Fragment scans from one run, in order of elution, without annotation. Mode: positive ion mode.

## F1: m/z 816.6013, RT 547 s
816.606 100
798.592 26
760.537 26
104.081 23
799.597 16
761.538 8
184.056 8
283.009 7
800.600 6
556.469 6

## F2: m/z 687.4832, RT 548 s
687.483 100
169.977 15
355.062 5
685.450 5
685.534 5
137.037 4
223.049 4
684.460 3
560.503 3
341.013 3

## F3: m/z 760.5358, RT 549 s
760.537 100
184.055 11
598.480 2
346.263 2
758.595 2
507.170 1
229.914 1
599.489 1
711.405 1
213.916 1

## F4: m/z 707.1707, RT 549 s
707.170 100
137.038 5
357.059 4
356.064 2
705.489 2
411.283 2
431.086 2
361.018 2
361.267 2
704.580 2

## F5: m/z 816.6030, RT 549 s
816.601 100
798.591 31
104.081 21
799.593 19
184.056 16
132.079 8
760.534 7
556.467 7
687.486 6
283.008 5

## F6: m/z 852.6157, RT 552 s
667.604 100
184.056 62
668.607 45
687.483 41
685.468 15
669.606 10
665.582 9
85.072 9
688.473 8
850.704 7

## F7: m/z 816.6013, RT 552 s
816.604 100
798.586 25
104.081 17
750.552 14
799.595 13
184.056 11
519.289 7
800.603 6
132.079 5
556.469 5

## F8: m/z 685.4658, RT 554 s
685.466 100
369.196 16
429.219 8
625.443 5
370.199 4
430.223 3
387.210 2
626.447 2
329.201 1
213.112 1

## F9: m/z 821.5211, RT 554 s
821.521 100
519.291 15
543.293 6
520.294 6
750.550 5
685.468 4
544.295 3
751.557 3
184.055 2
335.251 1

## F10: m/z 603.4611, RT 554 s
329.203 100
297.173 84
213.111 83
197.079 83
279.162 78
195.099 53
311.191 44
169.082 38
330.206 29
171.097 27

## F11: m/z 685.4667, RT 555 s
685.466 100
369.196 22
429.220 9
625.444 6
370.201 5
387.208 3
430.223 3
626.447 2
329.204 1
297.176 1

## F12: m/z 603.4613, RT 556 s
329.203 100
213.112 86
297.174 82
197.078 82
279.163 73
311.191 63
195.100 58
253.148 46
169.082 45
237.150 34

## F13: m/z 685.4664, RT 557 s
685.466 100
369.197 20
429.219 9
625.446 6
370.200 4
626.448 3
387.207 3
430.223 3
329.202 1
297.173 1

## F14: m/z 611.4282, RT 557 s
355.180 100
611.427 95
356.184 24
337.168 11
311.187 6
85.001 6
609.419 6
297.195 5
608.668 5

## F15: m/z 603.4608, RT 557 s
279.163 100
197.078 88
329.202 86
297.174 79
213.112 59
195.100 59
169.082 52
253.147 45
311.190 36
171.098 32

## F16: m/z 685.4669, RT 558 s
685.466 100
369.197 21
429.219 12
625.444 7
370.200 7
329.202 3
430.221 3
626.448 3
169.976 3
387.207 3

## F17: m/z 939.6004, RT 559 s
939.599 100
774.550 10
775.559 4
937.592 4
328.159 4
879.589 2
109.075 1
661.216 1
687.475 1
339.187 1

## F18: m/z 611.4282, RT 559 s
611.427 100
355.179 83
608.675 33
297.196 26
85.001 20
609.423 15
356.185 14
337.170 11
195.157 11
323.189 10

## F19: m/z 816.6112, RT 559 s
816.601 100
798.592 27
799.591 18
104.081 17
132.079 16
814.587 14
184.056 9
679.494 8
800.593 5
636.553 3

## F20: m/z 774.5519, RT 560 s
774.552 100
184.055 11
346.264 2
612.494 2
771.506 1
494.305 1
772.501 1
613.493 1

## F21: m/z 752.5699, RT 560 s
280.252 100
257.214 74
554.492 63
274.241 43
572.502 41
275.226 34
555.493 25
376.315 25
281.256 21
394.325 21

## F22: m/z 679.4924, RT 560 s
679.492 100
451.280 24
677.474 16
452.281 8
143.996 4
341.199 3
619.434 3
597.450 2
363.179 2
552.528 2

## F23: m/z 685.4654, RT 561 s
685.465 100
429.219 22
369.198 13
430.227 8
169.976 5
683.507 5
387.205 4
625.440 4
682.494 4
371.209 3

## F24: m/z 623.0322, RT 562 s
623.032 100
540.004 82
477.986 31
558.015 25
393.964 19
475.992 17
455.984 15
413.971 11
415.968 10
541.007 9

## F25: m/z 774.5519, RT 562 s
774.552 100
184.056 48
185.060 4
346.261 3
772.507 2
612.498 2

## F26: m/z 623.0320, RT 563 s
623.032 100
540.004 90
477.986 34
558.016 29
393.965 20
475.990 16
455.984 15
413.971 13
415.966 11
541.007 11

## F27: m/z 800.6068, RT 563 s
800.607 100
797.520 71
798.523 52
519.290 16
104.081 15
184.056 9
132.080 7
520.290 4

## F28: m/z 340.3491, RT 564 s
340.349 100
102.066 5
95.058 4
296.320 3
88.047 3
160.095 3
172.150 3
338.335 2
184.870 2

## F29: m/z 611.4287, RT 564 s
611.428 100
355.180 96
356.181 21
335.249 10
337.170 9
608.668 9
297.195 8
311.188 8
609.413 6
135.094 5

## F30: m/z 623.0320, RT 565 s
623.031 100
540.005 90
477.986 33
558.015 30
393.964 20
475.991 18
455.984 16
415.966 12
413.970 10
331.945 9

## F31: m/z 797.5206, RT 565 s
797.521 100
519.290 19
184.055 11
104.081 10
520.294 7
132.079 7
495.292 4
737.551 2
540.473 2
283.006 2

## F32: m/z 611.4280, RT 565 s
355.180 100
611.428 92
356.184 28
608.670 25
297.195 19
359.212 17
337.172 14
609.409 13
609.449 11
609.675 11

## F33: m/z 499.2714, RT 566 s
499.273 100
184.871 10
95.061 3
161.109 3
346.781 3
217.029 3
217.114 3
181.029 2
226.937 2
329.171 2

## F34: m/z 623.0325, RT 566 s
623.032 100
540.004 86
477.986 30
558.016 29
393.965 20
475.990 19
455.984 17
413.971 14
541.006 11
415.966 11

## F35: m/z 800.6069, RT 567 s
800.606 100
797.519 25
104.081 17
798.525 15
184.055 11
132.079 6
495.289 4
543.296 3
544.292 2
178.089 2

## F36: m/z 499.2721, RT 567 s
499.272 100
284.803 13
184.871 8
153.031 7
181.031 6
497.272 6
109.039 5
123.016 5
252.859 5
80.919 5

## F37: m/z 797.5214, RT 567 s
797.520 100
104.081 52
184.055 51
132.079 25
543.292 9
495.287 8
519.300 7
737.546 6
540.473 6
86.067 5

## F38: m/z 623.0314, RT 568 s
623.031 100
540.005 78
477.986 30
558.015 24
393.965 20
475.989 16
455.984 15
413.972 10
415.966 10
331.945 9

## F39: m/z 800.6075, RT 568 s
800.606 100
104.081 16
184.056 7
132.079 7
797.521 6
798.524 4
178.090 3
283.008 3
631.498 2
629.452 2

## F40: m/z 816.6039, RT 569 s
816.601 100
184.056 46
798.592 30
814.582 30
799.596 19
104.081 17
132.078 11
274.241 6
584.544 6
763.509 6

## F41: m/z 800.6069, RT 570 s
800.606 100
104.081 19
184.055 9
132.079 8
283.007 3
798.523 3
540.474 2
797.529 2
797.648 2
178.087 2

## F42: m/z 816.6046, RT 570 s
816.603 100
184.056 45
798.592 28
814.589 27
104.081 25
799.593 16
800.602 8
132.078 6
292.250 5
185.060 4

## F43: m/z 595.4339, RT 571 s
595.432 100
339.186 59
593.418 22
592.672 16
341.199 9
310.306 9
343.212 8
340.185 8
184.871 7
592.527 7

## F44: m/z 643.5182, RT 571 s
518.490 100
500.480 100
262.240 74
519.494 42
501.483 41
280.251 31
263.242 20
502.490 17
520.502 14
264.255 11

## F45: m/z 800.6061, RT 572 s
800.607 100
104.081 18
184.055 10
132.078 5
283.008 4
797.523 3
540.478 2
538.517 2
178.089 2
86.068 1

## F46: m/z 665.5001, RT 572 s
665.498 100
540.473 81
147.993 79
558.482 78
538.512 35
559.489 34
541.475 27
560.499 20
622.030 20
284.803 13

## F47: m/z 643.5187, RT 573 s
500.479 100
518.491 94
262.240 66
501.484 44
519.494 38
280.252 30
520.504 18
502.492 17
263.244 14
264.257 7

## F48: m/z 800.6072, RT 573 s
800.606 100
104.081 15
184.055 7
132.079 6
283.008 3
797.509 3
797.626 2
798.551 2
540.471 2
178.088 2

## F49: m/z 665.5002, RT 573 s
147.992 100
665.499 94
540.473 87
558.483 85
538.517 54
541.475 39
559.488 36
375.244 28
622.033 19
560.490 15

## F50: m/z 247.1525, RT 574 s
124.063 100
148.066 42
107.035 24
125.066 15
165.091 12
186.088 5
230.869 5

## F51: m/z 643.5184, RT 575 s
500.480 100
518.491 96
262.240 65
501.483 41
519.495 35
280.252 31
263.244 17
520.502 16
502.493 15
264.256 8

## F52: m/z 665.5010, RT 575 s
147.991 100
558.484 95
665.501 89
540.474 85
541.474 39
559.486 30
538.517 30
129.979 23
284.805 14
622.033 13

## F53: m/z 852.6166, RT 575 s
667.606 100
184.056 67
668.606 59
852.619 36
687.485 20
669.613 13
390.327 12
632.532 12
428.307 12
688.485 11

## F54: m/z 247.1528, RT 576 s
124.063 100
148.067 23
107.034 16
165.094 11
83.032 7
189.095 5
186.074 4

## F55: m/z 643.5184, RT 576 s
500.481 100
518.491 97
262.241 62
519.496 34
501.484 32
280.252 32
520.502 20
502.494 16
263.244 14
264.256 7

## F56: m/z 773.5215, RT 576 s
773.520 100
184.056 52
519.289 11
495.290 9
496.291 5
520.292 3
770.559 3
771.538 3
185.059 2
431.259 2

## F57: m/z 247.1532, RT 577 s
124.064 100
148.068 13
107.035 12
165.096 8

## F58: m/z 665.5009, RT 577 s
147.993 100
665.501 84
540.474 82
558.484 67
538.521 41
559.490 35
541.476 30
622.030 21
539.518 18
542.486 18

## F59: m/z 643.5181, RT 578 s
500.479 100
518.491 92
262.241 70
519.494 39
501.481 39
280.251 29
502.492 16
520.504 16
263.244 14
264.252 10

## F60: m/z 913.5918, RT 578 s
913.592 100
659.368 5
910.716 5
911.717 4
104.082 3
657.352 2
517.275 2
683.524 2
660.364 2
684.524 2

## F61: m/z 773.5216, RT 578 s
184.056 100
773.522 54
519.293 11
185.059 8
518.496 7
770.550 7
495.292 7
771.565 6
771.526 5

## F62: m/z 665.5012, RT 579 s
665.500 100
147.992 98
540.473 86
558.485 80
559.493 40
538.522 36
541.476 30
622.029 26
560.502 16
300.279 14

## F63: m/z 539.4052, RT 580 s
539.404 100
282.268 28
283.154 23
536.615 10
299.296 5
284.161 5
283.271 4
537.615 4
264.255 4
145.079 4

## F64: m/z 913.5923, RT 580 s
913.592 100
910.718 51
911.724 43
683.525 28
684.534 27
911.634 24
104.081 23
910.637 23
517.284 19
851.557 17

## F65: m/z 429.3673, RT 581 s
165.071 100
191.090 23
205.106 22
163.092 18
429.368 14
177.073 13
166.075 12
427.296 10
149.077 10
137.073 9

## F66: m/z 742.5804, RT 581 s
184.055 100
262.240 18
299.052 17
149.024 7
239.081 7
544.513 6
359.022 6
742.577 6
281.039 6
185.059 6

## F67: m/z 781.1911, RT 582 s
781.191 100
355.062 6
357.062 5
356.063 5
299.052 5
184.056 4
518.492 4
610.481 3
500.480 3
519.493 3

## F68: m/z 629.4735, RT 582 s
629.471 100
373.228 46
627.458 35
627.523 32
371.216 20
626.514 18
343.215 11
626.454 11
374.232 10
325.205 10

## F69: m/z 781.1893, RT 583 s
781.190 100
357.060 8
518.494 8
184.058 6
328.312 4
301.048 3
299.048 3
339.185 3
779.512 3
355.069 3

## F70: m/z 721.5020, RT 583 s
721.505 100
465.255 27
719.517 24
718.526 15
571.466 14
466.262 10
569.457 10
579.426 7
419.250 6
570.457 5

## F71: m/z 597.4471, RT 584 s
597.450 100
341.199 86
595.432 66
339.184 43
342.207 31
343.217 19
594.420 15
323.186 15
340.190 14
183.098 11

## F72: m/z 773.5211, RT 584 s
184.056 100
773.528 33
355.060 12
771.593 8
770.599 6
359.020 6
497.307 6
713.494 5
299.052 5
223.047 5

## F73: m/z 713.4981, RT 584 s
713.499 100
369.198 22
429.220 11
653.478 7
370.200 6
711.537 5
654.479 4
319.182 3
438.298 3
329.203 3

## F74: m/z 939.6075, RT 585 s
939.607 100
544.363 15
562.374 11
545.367 9
659.356 4
683.365 4
328.162 4
937.789 4
713.489 4
218.906 4

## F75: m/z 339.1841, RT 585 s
339.187 100
119.062 86
209.064 82
132.968 74
109.077 67

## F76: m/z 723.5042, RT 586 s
723.507 100
721.501 23
571.470 17
469.274 14
465.255 12
495.288 7
720.488 7
572.461 5
721.431 4
685.435 3

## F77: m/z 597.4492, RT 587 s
595.433 100
597.446 80
341.200 49
339.184 36
343.216 30
342.202 14
577.423 11
594.423 11
277.168 10
323.186 10

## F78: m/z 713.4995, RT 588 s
713.499 100
711.540 45
369.197 19
429.223 7
370.205 6
319.181 5
387.205 5
653.478 4
711.488 4
430.224 3

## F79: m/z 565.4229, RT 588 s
565.420 100
309.172 22
310.298 10
130.064 10
282.267 6
171.098 4
310.175 4
563.420 4
327.329 4
161.078 4

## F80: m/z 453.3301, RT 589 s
187.019 100
188.022 12
453.326 11
205.029 4

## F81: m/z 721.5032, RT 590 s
571.469 100
721.503 99
572.469 44
465.258 40
569.455 32
719.484 27
466.262 14
315.219 12
570.459 12
573.477 9

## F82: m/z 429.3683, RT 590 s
165.071 100
167.050 24
205.106 22
191.089 20
163.092 20
429.369 17
177.072 16
166.074 14
149.076 13
427.293 10

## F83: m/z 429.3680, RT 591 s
165.072 100
177.072 21
205.106 19
191.089 16
166.076 13
429.367 12
219.122 12
163.092 11
149.075 11
167.051 8

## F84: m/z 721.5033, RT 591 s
571.469 100
721.503 93
572.471 51
465.259 51
569.453 49
719.491 42
463.242 20
570.458 15
466.257 11
556.469 10

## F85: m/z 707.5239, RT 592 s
707.522 100
705.508 36
451.277 22
452.281 8
449.261 5
450.264 2

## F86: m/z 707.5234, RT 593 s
707.523 100
705.507 29
451.277 24
452.282 8
449.262 5
450.270 2
633.448 2

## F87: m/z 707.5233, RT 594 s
707.523 100
705.508 78
451.278 27
449.263 13
452.281 9
377.203 7
633.448 6
450.265 5
605.453 4

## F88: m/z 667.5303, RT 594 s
137.038 100
411.285 75
665.500 66
189.072 49
147.991 48
560.497 47
558.482 41
540.473 39
177.071 36
284.806 26

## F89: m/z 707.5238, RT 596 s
707.522 100
705.505 50
451.280 18
452.276 11
449.264 8
704.538 6
704.582 5
642.590 3
422.309 3
633.451 3

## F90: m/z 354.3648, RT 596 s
354.365 100
74.031 8
310.340 5
312.349 3
145.078 2
203.163 2
197.065 2
195.081 2

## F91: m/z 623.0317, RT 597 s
623.032 100
540.004 85
477.987 33
558.015 26
475.990 19
393.965 16
455.984 14
413.971 11
331.945 10
415.966 10

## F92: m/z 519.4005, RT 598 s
519.396 100
237.134 11
517.373 8
517.339 7
517.266 5
165.073 4
502.510 3
280.256 3
355.167 2
190.884 2

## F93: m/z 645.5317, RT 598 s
520.505 100
502.495 82
518.491 77
500.481 74
264.255 65
262.240 54
280.252 43
352.314 40
501.483 39
503.501 33

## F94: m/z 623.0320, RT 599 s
623.031 100
540.004 84
477.986 35
558.015 26
475.989 18
455.984 17
393.966 17
331.946 12
413.971 11
415.968 10

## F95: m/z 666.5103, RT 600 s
666.512 100
438.297 36
602.512 35
355.217 17
374.293 14
611.464 14
603.512 13
147.993 11
439.301 9
542.485 6

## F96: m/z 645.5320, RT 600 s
352.313 100
518.490 73
520.507 69
502.496 67
500.478 62
264.256 51
262.239 48
280.252 39
416.312 35
521.510 33

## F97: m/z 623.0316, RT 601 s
623.031 100
540.004 93
558.014 31
477.986 30
393.965 18
475.991 18
455.984 17
415.967 14
541.007 11
413.973 10

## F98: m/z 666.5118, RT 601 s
666.513 100
611.466 45
355.215 42
438.300 41
602.511 32
147.992 25
374.299 22
603.518 15
612.494 14
542.490 13

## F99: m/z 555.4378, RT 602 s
555.438 100
552.628 48
299.187 41
553.426 35
296.321 19
553.361 17
284.803 17
133.079 15
553.284 14
553.601 14

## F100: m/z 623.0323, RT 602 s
623.031 100
540.004 84
477.986 35
558.015 27
393.964 22
475.990 20
455.983 17
331.945 13
413.971 12
415.967 12

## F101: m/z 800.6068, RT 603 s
800.607 100
104.081 16
132.079 6
797.638 2
178.089 1
105.084 1
612.495 1
797.572 1
184.058 1
472.370 1

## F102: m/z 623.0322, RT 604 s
623.032 100
540.004 93
477.985 40
558.016 29
475.990 21
455.984 19
393.965 19
415.966 16
413.973 15
541.005 11

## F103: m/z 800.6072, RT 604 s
800.605 100
104.081 16
132.079 9
184.056 3
797.637 2
105.085 1
178.089 1
798.619 1
798.545 1
613.472 1

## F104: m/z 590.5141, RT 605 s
337.169 100
338.171 13
587.547 13
588.549 9

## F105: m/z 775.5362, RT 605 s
775.537 100
184.056 29
497.309 19
772.633 6
609.457 6
498.313 5
520.300 4
773.581 4
773.532 4
519.293 4

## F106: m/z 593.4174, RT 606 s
337.169 100
338.171 19
593.414 13

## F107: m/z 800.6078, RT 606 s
800.606 100
104.081 15
132.080 6
184.055 2
798.651 2
797.625 2
178.088 2
105.085 1
472.357 1
135.095 1

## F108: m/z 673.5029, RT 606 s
357.233 100
613.480 96
614.484 50
673.498 42
358.236 27
671.485 12
615.489 11
355.217 9
611.464 8
317.239 7

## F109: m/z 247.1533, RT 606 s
124.063 100
148.067 17
165.094 15
118.950 5
135.945 5
230.877 5
176.838 4
134.940 4

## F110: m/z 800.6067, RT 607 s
800.608 100
104.081 21
132.079 12
798.647 2
178.090 2
544.364 2
797.634 2
472.358 2
105.083 2
137.032 1

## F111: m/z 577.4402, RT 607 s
577.443 100
295.177 10
323.191 8
325.205 4
296.182 3
575.461 2
575.405 2
324.192 1
574.450 1
237.134 1

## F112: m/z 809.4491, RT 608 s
809.449 100
805.602 38
806.604 34
583.252 17
553.202 12
807.606 7
749.534 5
554.208 4
584.253 4
750.536 2

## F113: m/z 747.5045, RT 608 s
747.504 100
744.545 68
745.543 49
493.290 43
251.078 36
269.090 22
578.511 22
689.506 21
576.499 17
579.438 17

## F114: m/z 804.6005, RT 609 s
804.598 100
801.609 21
802.610 9
800.608 6
104.081 4
583.250 3
553.201 3
132.078 2
802.555 2
105.085 1

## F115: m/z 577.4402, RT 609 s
577.441 100
325.203 40
323.190 13
295.178 11
321.173 9
324.191 5
575.422 5
307.188 4
296.180 4
211.132 3

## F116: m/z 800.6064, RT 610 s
800.607 100
104.081 14
132.080 10
576.497 5
797.618 3
178.087 2
798.626 2
577.496 2
184.053 2
578.507 2

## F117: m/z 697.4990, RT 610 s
381.233 100
637.480 89
697.495 73
638.485 43
694.531 29
382.238 20
422.306 9
636.531 8
639.487 8
439.238 6

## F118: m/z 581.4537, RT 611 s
325.205 100
581.454 43
326.208 22
579.440 9
307.193 6

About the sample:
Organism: Sarcophyton glaucum
MS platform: maXis
Method: C18 reverse phase, ESI positive, maXis
Material: soft coral tissue, dried
Latitude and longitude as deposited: 7.18 N, 134.36 E
Extract: dichloromethane-methanol (1:1)
Genotype: clade F
Project: Sarcophyton coral samples from Palau
Keywords: coral
